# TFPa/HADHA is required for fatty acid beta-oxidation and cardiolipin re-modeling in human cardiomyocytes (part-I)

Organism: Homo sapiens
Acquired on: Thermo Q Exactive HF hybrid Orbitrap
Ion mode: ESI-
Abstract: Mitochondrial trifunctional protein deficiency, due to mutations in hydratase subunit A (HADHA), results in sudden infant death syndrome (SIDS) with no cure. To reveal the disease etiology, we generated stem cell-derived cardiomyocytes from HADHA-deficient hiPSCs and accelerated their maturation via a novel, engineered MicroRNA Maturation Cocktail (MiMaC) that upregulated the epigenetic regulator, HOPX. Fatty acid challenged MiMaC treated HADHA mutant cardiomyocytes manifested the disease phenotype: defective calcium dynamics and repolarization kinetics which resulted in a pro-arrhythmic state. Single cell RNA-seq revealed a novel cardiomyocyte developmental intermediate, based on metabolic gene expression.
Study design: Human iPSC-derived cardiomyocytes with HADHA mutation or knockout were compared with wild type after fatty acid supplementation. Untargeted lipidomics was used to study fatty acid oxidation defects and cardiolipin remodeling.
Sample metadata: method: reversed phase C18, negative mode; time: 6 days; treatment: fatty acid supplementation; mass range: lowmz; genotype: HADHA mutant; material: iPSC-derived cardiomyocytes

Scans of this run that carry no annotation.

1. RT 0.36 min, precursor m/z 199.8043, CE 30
Peak m/z = 80.964, 141.905, 162.838, 164.835, 199.804
norm. int. = 1, 1, 63, 57, 100

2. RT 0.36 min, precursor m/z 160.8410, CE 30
Peak m/z = 160.809, 160.816, 160.841, 160.883
norm. int. = 1, 1, 100, 1

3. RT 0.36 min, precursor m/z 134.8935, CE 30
Peak m/z = 99.924, 134.894
norm. int. = 2, 100

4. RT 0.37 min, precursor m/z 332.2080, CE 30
Peak m/z = 74.023, 83.050, 83.056, 170.118, 184.134, 286.203, 314.196, 332.208
norm. int. = 49, 1, 1, 1, 2, 1, 1, 100

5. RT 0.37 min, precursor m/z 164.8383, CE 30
Peak m/z = 121.028, 164.836
norm. int. = 2, 100

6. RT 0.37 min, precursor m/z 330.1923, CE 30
Peak m/z = 74.023, 170.118, 214.108, 228.123, 294.173, 312.179, 330.192
norm. int. = 63, 2, 1, 1, 1, 3, 100

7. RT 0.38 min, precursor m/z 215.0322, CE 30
Peak m/z = 135.044, 182.859, 215.032
norm. int. = 10, 51, 100

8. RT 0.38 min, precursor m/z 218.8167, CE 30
Peak m/z = 160.841, 160.873, 218.817
norm. int. = 100, 1, 7

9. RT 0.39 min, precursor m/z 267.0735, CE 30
Peak m/z = 135.030, 135.054, 223.171, 267.074
norm. int. = 100, 1, 1, 74

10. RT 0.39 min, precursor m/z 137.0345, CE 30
Peak m/z = 93.045, 99.925, 137.035
norm. int. = 100, 5, 18

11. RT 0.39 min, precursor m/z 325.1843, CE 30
Peak m/z = 135.030, 183.011, 184.019, 267.074, 325.184
norm. int. = 2, 3, 1, 4, 100

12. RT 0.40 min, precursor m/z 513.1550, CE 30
Peak m/z = 71.990, 74.006, 135.030, 171.059, 192.048, 289.102, 333.092, 455.122
norm. int. = 2, 37, 2, 6, 100, 6, 3, 3

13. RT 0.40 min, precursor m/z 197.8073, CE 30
Peak m/z = 130.087, 132.081, 134.005, 134.096, 157.052, 160.841, 162.838, 171.067, 197.807
norm. int. = 3, 2, 4, 8, 4, 28, 87, 4, 100

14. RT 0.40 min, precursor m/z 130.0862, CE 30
Peak m/z = 84.044, 89.013, 93.906, 128.034, 130.086
norm. int. = 1, 3, 1, 6, 100

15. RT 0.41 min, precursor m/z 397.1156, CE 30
Peak m/z = 71.013, 85.009, 85.028, 95.013, 97.028, 101.023, 113.023, 115.020, 125.023, 127.020, 137.023, 139.019, 143.034, 145.030, 157.030, 169.031, 187.041, 199.042, 205.052, 217.052, 220.763, 247.064, 277.074, 307.084, 337.095, 397.116
norm. int. = 5, 8, 4, 1, 2, 3, 16, 4, 2, 2, 1, 1, 2, 10, 13, 4, 14, 1, 12, 7, 1, 4, 32, 13, 2, 100

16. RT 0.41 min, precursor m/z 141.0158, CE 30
Peak m/z = 73.411, 93.500, 121.791, 141.016
norm. int. = 59, 56, 56, 100

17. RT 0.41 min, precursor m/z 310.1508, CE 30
Peak m/z = 71.013, 89.023, 101.023, 113.023, 119.034, 130.086, 179.054, 220.760, 225.145, 250.143
norm. int. = 14, 16, 8, 7, 7, 100, 4, 2, 2, 2

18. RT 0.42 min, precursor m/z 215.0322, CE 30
Peak m/z = 102.939, 149.116, 176.077, 193.859
norm. int. = 60, 100, 67, 70

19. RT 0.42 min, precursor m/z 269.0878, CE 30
Peak m/z = 71.012, 89.023, 116.071, 130.086, 163.061, 171.102, 187.010, 187.133, 201.025, 218.772
norm. int. = 2, 100, 20, 18, 3, 3, 9, 2, 2, 3

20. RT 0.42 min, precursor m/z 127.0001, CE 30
Peak m/z = 84.783, 113.619
norm. int. = 100, 93

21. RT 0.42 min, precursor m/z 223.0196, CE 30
Peak m/z = 141.016
norm. int. = 100

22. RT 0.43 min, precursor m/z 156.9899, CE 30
Peak m/z = 75.008, 89.023, 90.000, 98.938, 113.096, 113.925, 130.040, 139.075
norm. int. = 4, 100, 2, 4, 5, 11, 2, 4

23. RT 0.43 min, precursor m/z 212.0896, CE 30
Peak m/z = 92.049, 130.086, 134.027, 136.043, 141.000, 146.096, 148.112, 156.012
norm. int. = 26, 29, 5, 23, 28, 48, 100, 19

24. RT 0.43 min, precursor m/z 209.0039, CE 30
Peak m/z = 127.000, 141.016
norm. int. = 100, 23

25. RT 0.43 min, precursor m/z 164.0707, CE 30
Peak m/z = 72.008, 91.054, 107.024, 122.035, 147.044, 164.071
norm. int. = 22, 2, 1, 24, 100, 71

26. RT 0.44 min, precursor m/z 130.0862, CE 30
Peak m/z = 118.172, 130.086
norm. int. = 1, 100

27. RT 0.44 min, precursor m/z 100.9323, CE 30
Peak m/z = 99.925, 100.932, 101.060
norm. int. = 73, 100, 1

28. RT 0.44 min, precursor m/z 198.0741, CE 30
Peak m/z = 116.071, 130.051, 130.086, 184.043, 198.076
norm. int. = 17, 3, 100, 6, 3

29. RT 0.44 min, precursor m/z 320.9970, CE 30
Peak m/z = 71.940, 109.013, 141.016, 220.763, 300.886
norm. int. = 1, 1, 100, 2, 1

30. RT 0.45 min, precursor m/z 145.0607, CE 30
Peak m/z = 105.032, 109.040, 127.050, 128.034, 145.061
norm. int. = 15, 29, 100, 36, 71
